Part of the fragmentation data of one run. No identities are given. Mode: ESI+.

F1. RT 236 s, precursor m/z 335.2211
strong (>30%): 335.2248
medium (5-30%): 93.0703 95.0860 99.0444 107.0859 109.0651 119.0857 121.1013 123.0805 125.0962 133.1011 145.1012 151.1116 167.0701

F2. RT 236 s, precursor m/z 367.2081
strong (>30%): 99.0444 367.2079
medium (5-30%): 81.0704 93.0703 95.0495 95.0859 97.0652 107.0858 109.0650 109.1015 123.0805 125.0961 137.0961 349.2053

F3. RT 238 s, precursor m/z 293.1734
strong (>30%): 93.0703 95.0859 99.0444 99.0808 107.0858 109.0650 119.0856 123.0805 127.1117 133.1011 147.1166 149.0959 293.1771
medium (5-30%): 81.0704

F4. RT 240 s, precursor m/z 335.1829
strong (>30%): 335.1876
medium (5-30%): 81.0704 85.0652 93.0703 95.0859 99.0444 107.0858 109.0651 119.0858 123.0806 125.0963 133.1010 149.0960 151.1116

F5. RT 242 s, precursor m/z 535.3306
strong (>30%): 535.3281
medium (5-30%): 125.0963 335.1821
weak (<5%): 95.0861 99.0444 107.0859 109.0651 123.0806 137.0598 309.1662 393.2275 419.2428 477.2860 517.3193

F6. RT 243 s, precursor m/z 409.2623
strong (>30%): 99.0444 107.0858 109.0650 123.0805 125.0962 409.2632
medium (5-30%): 81.0704 85.0653 93.0702 95.0495 95.0859 121.1012 127.1117 155.1065

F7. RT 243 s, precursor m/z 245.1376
strong (>30%): 97.1015 125.0961 189.1119
medium (5-30%): 79.0547 81.0704 83.0860 107.0858 109.1013 115.0756 124.0870 126.0994 135.0804 171.1013 227.1309

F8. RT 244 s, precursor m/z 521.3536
strong (>30%): 521.3513
medium (5-30%): 107.0857 125.0961
weak (<5%): 93.0703 95.0495 95.0857 99.0445 109.0651 109.1014 123.0805 133.1011 135.0804 137.0598 149.0960

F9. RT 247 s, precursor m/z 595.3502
strong (>30%): 125.0977 167.0701 379.2086 595.3456
medium (5-30%): 81.0704 93.0703 95.0506 95.0869 99.0443 107.0858 109.0651 123.0806 137.0596 149.0962

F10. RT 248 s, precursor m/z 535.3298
strong (>30%): 535.3277
medium (5-30%): 107.0858 125.0962 335.1822 419.2417 477.2832
weak (<5%): 99.0444 109.0650 123.0805 137.0597 184.0732 227.1268 379.2094 393.2262

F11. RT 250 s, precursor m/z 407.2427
strong (>30%): 125.0962 407.2473
medium (5-30%): 93.0702 95.0496 95.0859 99.0444 107.0857 109.0649 109.1014 123.0805 153.0908 229.1466 333.2031 371.2451

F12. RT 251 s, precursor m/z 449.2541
strong (>30%): 449.2583
medium (5-30%): 81.0704 95.0859 99.0444 107.0858 109.1016 123.0805 125.0961 137.0597 191.1046 193.1201 227.1267 333.0941 351.2199

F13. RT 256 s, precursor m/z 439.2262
strong (>30%): 81.0704 93.0703 95.0495 95.0860 99.0444 107.0858 109.0650 109.1014 111.0807 123.0805 125.0961 163.1114 211.0940 227.1270

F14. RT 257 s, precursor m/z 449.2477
strong (>30%): 81.0705 93.0703 95.0859 99.0445 107.0858 109.0651 121.1012 123.0806 125.0962 133.1010 149.0595 149.0960 227.1269 245.1416

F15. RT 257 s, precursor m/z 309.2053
strong (>30%): 81.0704 93.0703 95.0859 99.0444 99.0808 107.0858 109.0650 123.0805 125.0961 193.1222 275.2045 291.1942 293.2149 309.2084

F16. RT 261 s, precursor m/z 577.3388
strong (>30%): 577.3332
medium (5-30%): 81.0704 83.0861 95.0495 95.0859 107.0858 125.0961 175.0987 189.1145 213.1116 227.1309 363.2141 437.2505 463.2663

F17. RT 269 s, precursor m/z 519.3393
strong (>30%): 519.3359
medium (5-30%): 93.0702 95.0859 99.0444 107.0858 125.0961
weak (<5%): 97.0651 109.0650 109.1014 121.1013 123.0805 135.0803 163.1115 461.2945

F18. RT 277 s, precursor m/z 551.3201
strong (>30%): 81.0704 93.0703 95.0859 99.0445 107.0858 111.0807 123.0436 123.0806 125.0961 149.0960 191.1078 193.1207 227.1307 309.1664

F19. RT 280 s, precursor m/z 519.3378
strong (>30%): 519.3346
medium (5-30%): 95.0858 107.0858 123.0806 125.0962 461.2899
weak (<5%): 81.0704 93.0702 97.0652 109.0649 109.1015 111.0807 121.1011 149.0960

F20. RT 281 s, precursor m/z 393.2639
strong (>30%): 93.0703 95.0860 99.0444 107.0858 109.0651 109.1014 119.0857 123.0805 125.0962 133.1012 135.0805 149.0231 149.0960 393.2680

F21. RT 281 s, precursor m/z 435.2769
strong (>30%): 435.2775
medium (5-30%): 81.0704 93.0702 95.0495 95.0858 99.0443 107.0858 109.0650 109.1014 119.0857 121.1011 123.0806 125.0962 133.1013

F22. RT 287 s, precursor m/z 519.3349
strong (>30%): 519.3335
medium (5-30%): 81.0704 93.0703 95.0859 107.0858 109.1013 125.0961
weak (<5%): 109.0650 121.1013 123.0807 133.1012 149.0594 149.0960 461.2873

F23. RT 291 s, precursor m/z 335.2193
strong (>30%): 335.2186
medium (5-30%): 81.0704 85.0653 93.0703 95.0859 99.0807 107.0857 109.0650 119.0857 121.1013 123.0820 125.0961 151.1116 317.2157

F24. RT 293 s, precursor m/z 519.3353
strong (>30%): 519.3320
medium (5-30%): 81.0704 93.0703 95.0859 107.0857 125.0961 137.0597 184.0732
weak (<5%): 95.0495 99.0444 109.1014 119.0857 121.1012 149.0960

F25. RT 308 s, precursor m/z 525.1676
strong (>30%): 81.0704 93.0703 95.0495 95.0859 97.0651 99.0444 107.0858 109.1014 121.1013 125.0961 127.1118 133.1011 157.0837 261.1092

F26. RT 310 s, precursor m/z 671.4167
strong (>30%): 81.0704 93.0703 95.0859 97.1015 107.0857 109.1014 119.0855 121.1012 123.0805 125.0961 133.1011 149.0959 189.1143 227.1307

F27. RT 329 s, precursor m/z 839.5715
strong (>30%): 839.5697
weak (<5%): 81.0704 89.0602 95.0860 97.1015 107.0857 109.1015 121.1014 125.0961 133.0858 151.1117 184.0730 227.1303 719.4944

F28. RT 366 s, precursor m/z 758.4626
strong (>30%): 633.4537 634.4573
medium (5-30%): 117.0911 635.4604 677.4796 678.4832
weak (<5%): 87.0445 89.0601 97.0763 112.0873 115.0755 133.0859 175.1325 679.4861

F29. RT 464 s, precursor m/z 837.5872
strong (>30%): 226.9511 837.5898
medium (5-30%): 90.9770 158.9640 286.9898 323.0861 362.9267 367.1123 399.3097 430.9142 443.3341 487.3604 531.3863 771.3738

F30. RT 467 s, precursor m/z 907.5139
strong (>30%): 283.0185 647.4847 648.4879 907.5190
medium (5-30%): 81.0712 203.0530 265.0092 286.9907 415.2292 489.3539 611.4639 629.4738 630.4747 889.5098

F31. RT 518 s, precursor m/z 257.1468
strong (>30%): 140.0680
medium (5-30%): 76.0771 217.9616 253.8846 257.1496
weak (<5%): 84.9610 95.0863 123.0828 141.0725 197.8934 200.9200 214.0494 215.9027 234.9545

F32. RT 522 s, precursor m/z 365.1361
strong (>30%): 90.9770
medium (5-30%): 107.0201 220.9371

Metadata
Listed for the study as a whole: Homo sapiens, environmental samples
Mass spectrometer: Orbitrap (Q-Exactive)
Preparation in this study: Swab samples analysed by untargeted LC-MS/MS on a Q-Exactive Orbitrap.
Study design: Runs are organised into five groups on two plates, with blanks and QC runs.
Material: swab
MassIVE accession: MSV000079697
